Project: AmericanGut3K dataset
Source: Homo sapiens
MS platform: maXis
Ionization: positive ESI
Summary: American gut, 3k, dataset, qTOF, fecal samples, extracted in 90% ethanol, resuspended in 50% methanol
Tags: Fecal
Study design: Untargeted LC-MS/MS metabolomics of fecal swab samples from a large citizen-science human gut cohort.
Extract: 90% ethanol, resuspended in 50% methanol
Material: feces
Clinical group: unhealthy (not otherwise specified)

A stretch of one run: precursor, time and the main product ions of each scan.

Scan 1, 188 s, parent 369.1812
idx|M/Z|Relative [%]
1|79.023|5
2|89.056|9
3|102.065|5
4|103.075|7
5|133.088|14
6|166.094|5
7|181.084|5
8|192.005|7
9|248.101|6
10|253.036|6
11|283.177|5
12|334.305|7
13|367.168|10
14|369.182|100

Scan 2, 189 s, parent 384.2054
idx|M/Z|Relative [%]
1|89.059|11
2|90.063|1
3|133.083|3
4|144.075|4
5|166.090|3
6|177.109|2
7|188.102|2
8|232.128|1
9|276.164|1
10|283.177|1
11|373.215|1
12|381.697|4
13|382.198|3
14|384.206|100

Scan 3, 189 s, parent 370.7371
idx|M/Z|Relative [%]
1|89.059|100
2|102.066|8
3|124.080|12
4|133.085|79
5|144.077|19
6|146.093|8
7|155.098|16
8|166.089|18
9|177.111|54
10|188.102|9
11|199.125|19
12|221.140|20
13|362.220|9
14|369.183|20

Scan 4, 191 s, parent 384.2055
idx|M/Z|Relative [%]
1|89.058|10
2|133.084|4
3|144.077|6
4|155.099|2
5|166.090|3
6|177.112|4
7|188.104|3
8|232.130|2
9|253.168|2
10|309.208|1
11|351.691|2
12|381.700|9
13|382.203|3
14|384.206|100

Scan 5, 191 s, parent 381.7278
idx|M/Z|Relative [%]
1|89.058|100
2|90.063|12
3|103.038|40
4|133.083|41
5|144.077|28
6|166.086|30
7|177.111|42
8|188.104|23
9|210.117|23
10|232.130|25
11|240.114|12
12|254.142|11
13|373.212|48
14|374.214|20

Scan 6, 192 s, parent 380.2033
idx|M/Z|Relative [%]
1|89.059|100
2|103.037|44
3|133.083|65
4|144.076|19
5|155.096|16
6|177.114|36
7|210.112|25
8|221.139|17
9|232.131|29
10|233.068|16
11|247.144|29
12|254.140|33
13|362.216|17
14|373.208|18

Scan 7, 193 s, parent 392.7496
idx|M/Z|Relative [%]
1|89.058|100
2|102.066|12
3|133.085|88
4|144.079|12
5|155.099|14
6|166.090|24
7|177.112|60
8|188.102|16
9|199.125|23
10|210.116|10
11|221.137|21
12|243.154|9
13|384.238|10
14|391.197|10

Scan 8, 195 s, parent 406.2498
idx|M/Z|Relative [%]
1|80.054|13
2|87.042|5
3|89.058|100
4|102.067|12
5|111.073|8
6|124.081|16
7|131.071|6
8|133.085|81
9|146.095|12
10|155.098|25
11|177.111|39
12|199.124|9
13|221.139|13
14|265.164|5

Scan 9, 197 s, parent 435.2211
idx|M/Z|Relative [%]
1|89.060|9
2|103.036|5
3|133.084|13
4|166.090|5
5|175.099|7
6|188.107|6
7|217.104|6
8|232.132|5
9|424.226|6
10|424.729|6
11|432.342|6
12|432.711|5
13|433.204|10
14|435.222|100

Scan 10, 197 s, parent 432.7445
idx|M/Z|Relative [%]
1|89.059|76
2|103.039|72
3|103.080|35
4|133.083|100
5|144.075|75
6|147.035|37
7|151.070|38
8|166.093|36
9|188.102|50
10|210.116|45
11|239.124|49
12|254.147|31
13|298.191|27
14|424.234|34

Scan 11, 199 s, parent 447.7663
idx|M/Z|Relative [%]
1|89.059|100
2|133.085|94
3|144.077|28
4|166.090|45
5|177.112|39
6|188.104|37
7|210.116|45
8|232.130|22
9|254.145|19
10|265.165|15
11|276.160|22
12|428.264|16
13|439.253|65
14|439.753|27

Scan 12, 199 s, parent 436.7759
idx|M/Z|Relative [%]
1|89.059|100
2|102.067|12
3|133.086|91
4|144.077|25
5|155.099|9
6|166.089|19
7|177.112|45
8|188.103|24
9|199.124|19
10|221.138|35
11|243.152|17
12|265.163|9
13|428.259|10
14|435.222|21

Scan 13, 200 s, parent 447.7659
idx|M/Z|Relative [%]
1|89.058|86
2|133.085|100
3|144.077|22
4|166.091|55
5|177.114|64
6|188.104|87
7|193.048|17
8|210.114|28
9|232.130|32
10|254.140|24
11|276.156|19
12|428.265|30
13|439.252|59
14|439.751|16

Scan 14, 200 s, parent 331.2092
idx|M/Z|Relative [%]
1|115.049|2
2|133.086|2
3|189.090|2
4|201.006|2
5|201.133|2
6|205.065|2
7|215.011|2
8|247.042|2
9|257.146|2
10|296.051|2
11|311.183|2
12|329.188|11
13|329.671|2
14|331.209|100

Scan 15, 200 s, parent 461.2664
idx|M/Z|Relative [%]
1|89.059|73
2|133.086|100
3|144.077|22
4|155.097|15
5|166.090|39
6|175.099|6
7|177.112|63
8|188.103|25
9|199.127|9
10|210.116|21
11|221.137|25
12|232.131|11
13|283.174|6
14|458.240|6

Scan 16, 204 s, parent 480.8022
idx|M/Z|Relative [%]
1|89.059|100
2|102.067|8
3|133.085|76
4|144.077|17
5|155.098|10
6|166.090|23
7|177.112|39
8|188.103|24
9|199.125|11
10|210.117|13
11|221.137|17
12|232.130|12
13|254.143|9
14|479.247|29

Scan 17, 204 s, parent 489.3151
idx|M/Z|Relative [%]
1|89.059|92
2|133.085|100
3|144.078|17
4|166.089|33
5|177.112|49
6|188.104|19
7|210.120|31
8|221.141|21
9|232.128|23
10|254.145|25
11|481.305|11
12|483.279|44
13|483.782|17
14|487.266|12

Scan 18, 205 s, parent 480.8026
idx|M/Z|Relative [%]
1|80.053|9
2|89.059|100
3|124.078|11
4|133.085|81
5|144.077|15
6|155.099|15
7|166.090|25
8|177.112|79
9|188.104|41
10|199.126|19
11|210.117|10
12|221.139|22
13|232.130|15
14|479.252|24

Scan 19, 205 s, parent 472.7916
idx|M/Z|Relative [%]
1|80.054|8
2|87.043|11
3|89.058|64
4|102.067|8
5|124.079|8
6|133.086|100
7|134.090|8
8|146.094|7
9|155.099|16
10|177.112|57
11|193.052|12
12|199.123|15
13|221.138|16
14|243.156|7

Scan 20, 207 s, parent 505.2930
idx|M/Z|Relative [%]
1|89.059|100
2|133.085|100
3|144.077|22
4|166.090|40
5|177.113|60
6|188.103|45
7|199.126|8
8|210.116|24
9|221.137|26
10|232.130|21
11|243.151|9
12|254.143|11
13|265.168|8
14|276.155|7

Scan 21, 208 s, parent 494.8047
idx|M/Z|Relative [%]
1|80.053|12
2|87.044|13
3|89.059|100
4|102.067|13
5|107.068|9
6|133.086|81
7|146.094|12
8|155.098|29
9|164.104|6
10|177.111|41
11|178.117|6
12|199.128|11
13|221.140|20
14|398.338|6

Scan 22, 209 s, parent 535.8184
idx|M/Z|Relative [%]
1|89.058|85
2|133.085|100
3|144.075|34
4|166.089|31
5|177.112|40
6|188.101|43
7|221.140|29
8|232.129|36
9|254.140|33
10|524.827|21
11|527.311|92
12|527.810|53
13|528.318|20
14|535.817|74

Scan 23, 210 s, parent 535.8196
idx|M/Z|Relative [%]
1|87.043|14
2|89.059|86
3|124.080|13
4|133.085|100
5|155.097|13
6|177.111|81
7|188.104|12
8|199.123|15
9|210.117|12
10|221.140|16
11|243.152|16
12|265.164|12
13|527.301|17
14|527.807|17

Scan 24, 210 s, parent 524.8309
idx|M/Z|Relative [%]
1|80.052|17
2|87.044|12
3|89.058|85
4|124.080|12
5|133.085|100
6|166.089|15
7|177.113|48
8|188.104|25
9|199.124|11
10|210.117|18
11|221.141|24
12|232.135|11
13|243.154|16
14|523.270|13

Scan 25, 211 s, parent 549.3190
idx|M/Z|Relative [%]
1|87.043|9
2|89.059|68
3|133.085|100
4|144.077|21
5|166.090|27
6|177.111|50
7|188.103|36
8|199.126|11
9|210.115|25
10|221.139|19
11|232.129|20
12|254.143|16
13|276.157|12
14|549.320|14

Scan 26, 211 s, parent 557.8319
idx|M/Z|Relative [%]
1|89.059|64
2|133.084|77
3|144.077|23
4|177.112|54
5|188.104|18
6|210.116|22
7|232.129|30
8|254.144|20
9|546.847|16
10|547.339|22
11|549.320|81
12|549.818|34
13|555.861|15
14|557.831|100

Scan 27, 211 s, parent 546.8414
idx|M/Z|Relative [%]
1|89.058|100
2|133.085|88
3|134.090|11
4|144.077|28
5|155.099|12
6|166.088|31
7|177.112|49
8|188.103|17
9|210.115|19
10|221.137|27
11|254.142|12
12|265.164|11
13|276.157|14
14|545.287|53

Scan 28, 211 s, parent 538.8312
idx|M/Z|Relative [%]
1|80.054|10
2|89.059|100
3|102.067|18
4|124.082|15
5|131.068|7
6|133.085|79
7|134.089|8
8|155.099|13
9|164.103|7
10|168.104|7
11|177.111|67
12|199.125|37
13|221.138|47
14|243.150|12

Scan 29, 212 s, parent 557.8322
idx|M/Z|Relative [%]
1|87.043|15
2|89.058|100
3|133.085|97
4|144.075|26
5|166.090|16
6|177.112|65
7|188.102|17
8|210.116|43
9|221.139|31
10|232.130|27
11|549.320|59
12|549.823|34
13|550.320|15
14|557.832|71

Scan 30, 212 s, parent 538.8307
idx|M/Z|Relative [%]
1|80.054|9
2|89.058|82
3|102.067|16
4|124.082|24
5|131.071|7
6|133.085|100
7|134.088|6
8|155.100|22
9|177.112|60
10|199.125|25
11|221.138|37
12|243.151|17
13|265.163|13
14|309.194|10

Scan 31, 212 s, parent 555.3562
idx|M/Z|Relative [%]
1|89.058|93
2|103.038|25
3|133.085|100
4|155.099|32
5|166.087|24
6|177.110|78
7|199.128|24
8|210.116|23
9|221.137|25
10|232.132|35
11|276.164|30
12|546.838|38
13|549.320|77
14|550.325|25

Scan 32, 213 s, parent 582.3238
idx|M/Z|Relative [%]
1|89.058|8
2|133.085|8
3|177.110|4
4|188.104|4
5|210.114|3
6|232.129|4
7|254.143|4
8|276.156|3
9|571.334|7
10|571.832|6
11|579.314|10
12|579.844|12
13|580.348|10
14|582.325|100

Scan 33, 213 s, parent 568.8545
idx|M/Z|Relative [%]
1|89.059|88
2|133.085|100
3|144.078|16
4|166.090|28
5|177.112|52
6|188.103|26
7|210.113|18
8|221.138|26
9|232.129|24
10|254.141|16
11|265.164|12
12|276.154|17
13|567.301|45
14|568.850|17

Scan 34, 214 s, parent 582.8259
idx|M/Z|Relative [%]
1|89.058|23
2|133.085|30
3|144.078|7
4|166.091|8
5|177.111|20
6|210.114|11
7|221.138|7
8|571.335|22
9|571.842|14
10|579.314|9
11|579.839|22
12|580.349|16
13|580.841|9
14|582.826|100

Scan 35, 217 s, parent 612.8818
idx|M/Z|Relative [%]
1|87.042|13
2|89.059|100
3|133.086|88
4|144.075|14
5|166.088|18
6|177.111|35
7|188.104|16
8|210.119|20
9|221.141|22
10|232.131|27
11|254.142|20
12|276.156|14
13|611.330|39
14|612.885|16

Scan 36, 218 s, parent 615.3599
idx|M/Z|Relative [%]
1|89.059|89
2|102.067|28
3|133.085|100
4|144.078|46
5|166.089|23
6|177.111|81
7|188.102|52
8|199.125|28
9|210.113|30
10|221.142|28
11|276.159|22
12|612.333|16
13|612.892|18
14|615.355|28

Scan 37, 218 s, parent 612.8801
idx|M/Z|Relative [%]
1|87.043|11
2|89.059|100
3|103.038|12
4|133.084|71
5|155.098|15
6|177.113|50
7|199.123|15
8|210.115|11
9|221.138|21
10|232.129|13
11|243.153|17
12|254.141|11
13|265.166|16
14|611.329|22

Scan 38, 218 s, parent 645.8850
idx|M/Z|Relative [%]
1|87.045|9
2|89.058|57
3|133.086|41
4|144.075|11
5|177.111|29
6|221.134|10
7|626.311|10
8|634.895|13
9|637.373|28
10|637.875|19
11|638.371|23
12|643.410|20
13|643.909|9
14|645.886|100

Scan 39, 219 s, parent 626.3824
idx|M/Z|Relative [%]
1|87.042|13
2|89.058|69
3|124.080|11
4|133.085|100
5|155.099|17
6|177.112|66
7|178.116|10
8|199.125|24
9|221.138|36
10|243.154|21
11|265.165|13
12|623.033|89
13|623.872|17
14|624.034|24

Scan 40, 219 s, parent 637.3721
idx|M/Z|Relative [%]
1|89.059|69
2|117.087|11
3|133.086|100
4|144.079|10
5|166.088|12
6|177.112|57
7|188.107|14
8|210.116|18
9|221.138|11
10|243.148|14
11|254.141|14
12|276.157|15
13|634.339|12
14|637.366|11

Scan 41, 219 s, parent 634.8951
idx|M/Z|Relative [%]
1|87.042|17
2|89.059|87
3|102.067|16
4|133.084|100
5|144.076|29
6|166.089|23
7|175.098|17
8|177.111|45
9|210.114|29
10|221.138|28
11|232.132|15
12|243.160|15
13|254.139|31
14|633.347|50

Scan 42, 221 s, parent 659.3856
idx|M/Z|Relative [%]
1|89.058|81
2|117.088|16
3|133.084|100
4|144.074|19
5|155.096|21
6|177.113|92
7|210.117|40
8|221.134|22
9|232.132|22
10|254.140|27
11|655.853|20
12|656.366|33
13|656.906|24
14|657.409|28

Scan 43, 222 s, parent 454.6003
idx|M/Z|Relative [%]
1|89.058|100
2|102.068|37
3|124.084|14
4|133.085|77
5|134.089|12
6|144.079|24
7|146.091|18
8|166.089|36
9|177.110|67
10|188.103|28
11|199.123|14
12|221.141|17
13|232.130|13
14|254.148|17

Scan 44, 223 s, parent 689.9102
idx|M/Z|Relative [%]
1|87.044|9
2|89.058|42
3|133.085|57
4|155.098|12
5|166.090|9
6|177.111|31
7|221.135|21
8|678.928|19
9|679.425|17
10|681.401|24
11|681.889|20
12|687.427|13
13|687.936|24
14|689.912|100

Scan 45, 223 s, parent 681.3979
idx|M/Z|Relative [%]
1|89.059|75
2|133.087|100
3|166.092|34
4|177.110|53
5|188.102|23
6|210.116|19
7|221.137|17
8|254.140|28
9|265.168|15
10|276.155|15
11|562.598|28
12|655.360|12
13|678.366|25
14|681.404|31

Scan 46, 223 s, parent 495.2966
idx|M/Z|Relative [%]
1|396.325|53
2|397.330|15
3|414.336|100
4|415.342|25
5|495.297|35

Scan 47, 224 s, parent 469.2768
idx|M/Z|Relative [%]
1|89.058|90
2|102.067|20
3|124.080|29
4|133.084|100
5|144.077|22
6|155.099|23
7|166.091|41
8|177.112|61
9|188.104|32
10|199.123|15
11|210.122|16
12|215.128|13
13|221.136|16
14|467.252|24

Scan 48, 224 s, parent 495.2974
idx|M/Z|Relative [%]
1|396.326|56
2|397.330|15
3|414.337|100
4|415.340|30
5|416.343|5
6|495.297|31

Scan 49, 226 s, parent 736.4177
idx|M/Z|Relative [%]
1|87.042|11
2|89.059|15
3|119.017|6
4|133.082|27
5|137.139|7
6|166.090|10
7|175.105|8
8|193.050|7
9|733.075|6
10|733.939|45
11|734.239|6
12|734.340|6
13|734.437|32
14|736.419|100

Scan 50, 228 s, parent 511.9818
idx|M/Z|Relative [%]
1|80.053|17
2|87.043|17
3|89.058|100
4|102.068|21
5|124.081|21
6|133.085|68
7|144.078|30
8|155.100|22
9|177.113|51
10|188.102|31
11|199.127|17
12|210.116|19
13|221.139|18
14|232.132|17

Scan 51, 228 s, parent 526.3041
idx|M/Z|Relative [%]
1|87.042|22
2|89.060|82
3|133.086|100
4|144.071|23
5|166.089|27
6|177.113|65
7|188.103|21
8|210.113|31
9|221.138|25
10|232.129|40
11|233.786|25
12|254.145|30
13|277.094|29
14|298.176|19

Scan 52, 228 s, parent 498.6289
idx|M/Z|Relative [%]
1|89.059|76
2|102.069|24
3|133.085|99
4|155.099|38
5|177.113|51
6|188.104|32
7|199.126|29
8|221.139|23
9|283.191|19
10|398.338|46
11|399.347|23
12|416.353|100
13|417.355|30
14|496.310|82

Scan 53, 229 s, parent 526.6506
idx|M/Z|Relative [%]
1|89.058|100
2|102.067|33
3|133.085|83
4|144.078|21
5|155.100|20
6|166.088|30
7|176.100|10
8|177.110|30
9|188.104|18
10|199.125|17
11|232.127|10
12|243.151|23
13|283.180|11
14|298.168|13

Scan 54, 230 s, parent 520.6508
idx|M/Z|Relative [%]
1|80.052|18
2|87.043|9
3|89.058|100
4|90.062|10
5|102.067|43
6|111.072|9
7|124.080|23
8|133.084|78
9|146.093|37
10|155.101|24
11|177.112|85
12|199.128|21
13|219.123|11
14|221.136|22

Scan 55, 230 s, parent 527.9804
idx|M/Z|Relative [%]
1|89.059|92
2|102.068|14
3|124.081|20
4|131.072|17
5|133.085|100
6|146.094|18
7|155.102|27
8|166.091|51
9|177.112|54
10|188.106|24
11|199.123|39
12|210.113|22
13|221.141|16
14|526.284|15

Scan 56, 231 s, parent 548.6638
idx|M/Z|Relative [%]
1|80.053|22
2|89.058|100
3|124.074|17
4|133.084|57
5|144.076|22
6|166.092|33
7|177.113|52
8|188.100|35
9|210.119|31
10|221.140|58
11|232.130|41
12|254.141|22
13|276.152|36
14|283.180|18

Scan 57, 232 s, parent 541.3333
idx|M/Z|Relative [%]
1|89.059|100
2|102.068|18
3|103.040|16
4|124.080|48
5|133.086|79
6|144.078|48
7|146.090|17
8|155.101|21
9|166.094|23
10|177.112|71
11|199.127|31
12|210.116|21
13|254.140|17
14|393.214|15

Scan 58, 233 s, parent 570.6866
idx|M/Z|Relative [%]
1|80.057|28
2|89.059|86
3|90.062|28
4|102.069|18
5|124.080|86
6|133.086|100
7|155.098|25
8|166.087|36
9|177.111|33
10|188.104|31
11|199.124|34
12|210.119|35
13|221.136|26
14|254.148|25

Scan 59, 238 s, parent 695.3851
idx|M/Z|Relative [%]
1|133.087|5
2|167.093|4
3|171.106|5
4|175.105|6
5|193.053|5
6|210.120|6
7|216.137|7
8|252.992|4
9|351.019|6
10|411.228|5
11|443.202|4
12|559.234|4
13|682.578|5
14|695.387|100

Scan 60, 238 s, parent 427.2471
idx|M/Z|Relative [%]
1|87.045|11
2|208.065|11
3|227.030|8
4|244.132|13
5|305.148|9
6|312.982|14
7|338.230|10
8|347.177|12
9|352.280|9
10|397.283|14
11|411.081|11
12|425.167|18
13|425.193|17
14|427.250|100

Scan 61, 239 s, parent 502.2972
idx|M/Z|Relative [%]
1|80.050|9
2|89.059|13
3|102.066|14
4|133.083|12
5|168.108|4
6|177.113|10
7|199.113|5
8|210.119|8
9|235.147|5
10|382.347|100
11|383.347|35
12|477.004|6
13|500.288|6
14|502.299|89

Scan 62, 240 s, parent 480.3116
idx|M/Z|Relative [%]
1|133.086|5
2|382.348|100
3|383.350|31
4|384.352|5
5|478.298|6
6|480.314|35

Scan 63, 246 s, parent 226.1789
idx|M/Z|Relative [%]
1|81.069|6
2|83.086|6
3|95.047|8
4|100.076|7
5|107.085|15
6|113.067|7
7|124.088|9
8|160.982|7
9|180.173|10
10|207.138|5
11|214.103|10
12|226.178|100

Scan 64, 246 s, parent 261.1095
idx|M/Z|Relative [%]
1|84.081|6
2|84.958|4
3|107.083|4
4|109.101|6
5|129.070|3
6|141.090|4
7|174.195|4
8|179.101|3
9|183.140|3
10|197.116|4
11|217.040|4
12|243.133|5
13|252.114|5
14|261.110|100

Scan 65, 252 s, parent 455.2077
idx|M/Z|Relative [%]
1|133.084|16
2|161.133|18
3|169.087|26
4|185.096|22
5|209.093|15
6|245.121|34
7|247.094|15
8|253.122|17
9|353.179|22
10|357.283|76
11|413.200|69
12|414.200|15
13|437.189|30
14|455.208|100

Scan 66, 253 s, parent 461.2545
idx|M/Z|Relative [%]
1|95.048|15
2|145.066|18
3|167.102|16
4|213.092|16
5|295.170|14
6|326.191|14
7|389.212|21
8|407.223|35
9|408.216|21
10|425.238|46
11|426.245|21
12|443.243|33
13|459.234|32
14|461.256|100

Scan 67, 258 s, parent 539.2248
idx|M/Z|Relative [%]
1|80.052|4
2|89.057|3
3|132.087|3
4|164.923|3
5|275.977|3
6|298.149|4
7|349.094|4
8|353.062|3
9|424.710|3
10|472.241|3
11|479.202|13
12|480.207|4
13|502.827|3
14|539.227|100

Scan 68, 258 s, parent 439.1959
idx|M/Z|Relative [%]
1|97.991|8
2|104.024|9
3|119.086|12
4|131.087|8
5|161.105|8
6|317.131|7
7|319.154|10
8|319.194|8
9|320.170|8
10|367.176|8
11|379.171|26
12|437.173|8
13|437.226|15
14|439.196|100

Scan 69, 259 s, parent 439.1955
idx|M/Z|Relative [%]
1|131.084|9
2|135.118|9
3|153.130|11
4|155.100|10
5|185.137|11
6|212.115|13
7|228.036|10
8|319.157|15
9|379.160|15
10|417.153|11
11|437.175|10
12|437.211|15
13|437.247|15
14|439.195|100

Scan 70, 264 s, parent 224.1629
idx|M/Z|Relative [%]
1|99.082|13
2|137.132|8
3|153.979|10
4|156.992|7
5|166.058|5
6|175.115|7
7|193.116|5
8|201.131|7
9|224.163|100

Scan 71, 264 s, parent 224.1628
idx|M/Z|Relative [%]
1|93.073|4
2|160.929|4
3|165.055|4
4|169.038|6
5|172.077|7
6|183.143|5
7|190.998|5
8|194.103|7
9|194.949|5
10|202.957|6
11|209.009|6
12|210.034|4
13|224.162|100

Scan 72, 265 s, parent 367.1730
idx|M/Z|Relative [%]
1|102.068|11
2|107.084|10
3|111.005|9
4|117.070|13
5|117.997|12
6|147.116|21
7|162.130|13
8|171.140|10
9|231.078|9
10|247.130|49
11|285.010|9
12|307.150|19
13|309.671|9
14|367.174|100

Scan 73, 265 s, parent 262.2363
idx|M/Z|Relative [%]
1|80.948|11
2|83.085|9
3|84.960|9
4|86.061|6
5|107.078|5
6|116.068|10
7|122.078|5
8|133.092|5
9|214.212|11
10|224.163|4
11|240.857|13
12|257.915|4
13|260.180|7
14|262.239|100

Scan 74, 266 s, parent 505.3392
idx|M/Z|Relative [%]
1|135.082|4
2|174.136|4
3|199.114|4
4|211.142|4
5|240.824|4
6|323.019|4
7|325.188|5
8|443.099|4
9|495.744|4
10|502.275|5
11|502.826|4
12|503.293|4
13|503.341|5
14|505.333|100

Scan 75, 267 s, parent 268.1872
idx|M/Z|Relative [%]
1|79.020|9
2|84.078|8
3|85.103|8
4|121.089|10
5|123.117|9
6|146.015|7
7|184.890|9
8|189.017|8
9|204.888|7
10|212.869|8
11|223.086|9
12|233.201|11
13|257.104|9
14|268.191|100

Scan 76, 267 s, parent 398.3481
idx|M/Z|Relative [%]
1|82.038|76
2|83.012|86
3|115.963|67
4|126.087|60
5|126.128|67
6|173.083|86
7|188.950|79
8|216.025|64
9|237.102|60
10|243.936|83
11|263.160|71
12|396.132|62
13|396.198|98
14|396.338|100

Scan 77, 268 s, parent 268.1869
idx|M/Z|Relative [%]
1|98.981|9
2|160.124|6
3|176.070|8
4|177.091|7
5|179.066|4
6|181.119|6
7|187.149|5
8|190.953|8
9|196.953|14
10|209.156|8
11|217.086|9
12|268.189|100

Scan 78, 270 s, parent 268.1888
idx|M/Z|Relative [%]
1|131.081|6
2|136.121|5
3|141.002|11
4|146.096|6
5|179.144|7
6|191.018|6
7|222.195|7
8|244.041|10
9|268.192|100

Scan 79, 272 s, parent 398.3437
idx|M/Z|Relative [%]
1|95.086|2
2|107.084|2
3|116.057|2
4|133.969|2
5|215.190|2
6|298.134|2
7|309.216|3
8|327.224|2
9|339.246|2
10|382.113|2
11|393.096|2
12|396.279|3
13|396.320|6
14|398.342|100

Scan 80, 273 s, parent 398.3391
idx|M/Z|Relative [%]
1|120.090|2
2|173.134|2
3|175.139|2
4|185.066|2
5|211.149|2
6|286.101|2
7|299.130|3
8|325.854|2
9|336.150|2
10|351.056|2
11|356.992|2
12|388.019|2
13|396.327|7
14|398.344|100

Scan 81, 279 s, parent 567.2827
idx|M/Z|Relative [%]
1|118.063|14
2|146.060|60
3|147.061|15
4|184.133|34
5|203.080|100
6|204.084|14
7|236.109|21
8|282.113|24
9|293.127|15
10|303.204|17
11|327.133|19
12|384.157|58
13|564.380|24
14|567.280|83

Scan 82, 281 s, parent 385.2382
idx|M/Z|Relative [%]
1|87.043|6
2|99.983|6
3|101.062|8
4|125.099|6
5|161.096|7
6|163.114|6
7|171.115|15
8|213.125|21
9|219.102|6
10|233.136|6
11|233.156|6
12|368.185|6
13|383.175|12
14|385.242|100

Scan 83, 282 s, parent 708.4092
idx|M/Z|Relative [%]
1|131.070|7
2|164.927|6
3|222.188|15
4|304.125|6
5|337.154|10
6|370.252|7
7|455.237|10
8|460.995|6
9|557.001|6
10|594.982|7
11|680.345|8
12|705.409|15
13|706.406|9
14|708.406|100

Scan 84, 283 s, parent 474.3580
idx|M/Z|Relative [%]
1|102.053|64
2|129.101|9
3|174.112|8
4|229.154|7
5|241.146|9
6|260.201|7
7|276.158|7
8|294.262|7
9|399.225|11
10|423.148|7
11|429.148|7
12|457.348|8
13|471.227|8
14|474.360|100

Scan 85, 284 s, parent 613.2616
idx|M/Z|Relative [%]
1|175.107|7
2|199.109|10
3|231.172|7
4|252.166|8
5|349.182|7
6|350.197|8
7|373.199|10
8|433.222|9
9|450.189|17
10|451.198|11
11|550.353|8
12|585.264|9
13|610.255|9
14|613.267|100

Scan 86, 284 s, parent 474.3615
idx|M/Z|Relative [%]
1|97.063|7
2|102.056|47
3|165.125|5
4|246.127|5
5|329.719|6
6|333.145|6
7|396.139|9
8|429.165|9
9|429.361|6
10|439.346|5
11|459.221|5
12|471.250|7
13|472.324|5
14|474.359|100

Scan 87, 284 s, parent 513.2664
idx|M/Z|Relative [%]
1|93.069|9
2|153.050|14
3|178.111|9
4|215.133|12
5|237.118|12
6|241.160|10
7|243.152|9
8|398.123|11
9|407.704|11
10|415.714|11
11|461.223|13
12|511.240|10
13|511.282|9
14|513.273|100

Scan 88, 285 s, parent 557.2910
idx|M/Z|Relative [%]
1|166.090|14
2|177.117|18
3|199.143|10
4|277.089|14
5|281.054|12
6|409.217|13
7|480.360|11
8|490.244|11
9|492.690|10
10|495.240|12
11|536.336|11
12|555.293|15
13|555.379|12
14|557.289|100

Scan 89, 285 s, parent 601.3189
idx|M/Z|Relative [%]
1|133.101|7
2|147.903|9
3|176.153|8
4|177.116|9
5|209.107|8
6|249.155|7
7|360.188|11
8|437.219|10
9|527.177|7
10|550.994|7
11|558.227|10
12|568.579|8
13|596.376|10
14|601.318|100

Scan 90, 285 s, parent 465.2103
idx|M/Z|Relative [%]
1|115.054|10
2|147.115|9
3|187.146|8
4|203.152|9
5|221.163|13
6|267.161|11
7|277.159|8
8|345.162|11
9|399.139|8
10|405.191|9
11|407.231|9
12|411.293|10
13|412.287|12
14|465.204|100

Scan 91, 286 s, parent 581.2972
idx|M/Z|Relative [%]
1|146.059|67
2|147.063|12
3|170.156|9
4|198.151|12
5|203.080|32
6|215.128|22
7|236.104|12
8|282.113|18
9|339.133|12
10|343.202|17
11|384.156|100
12|385.154|13
13|578.353|10
14|581.300|60
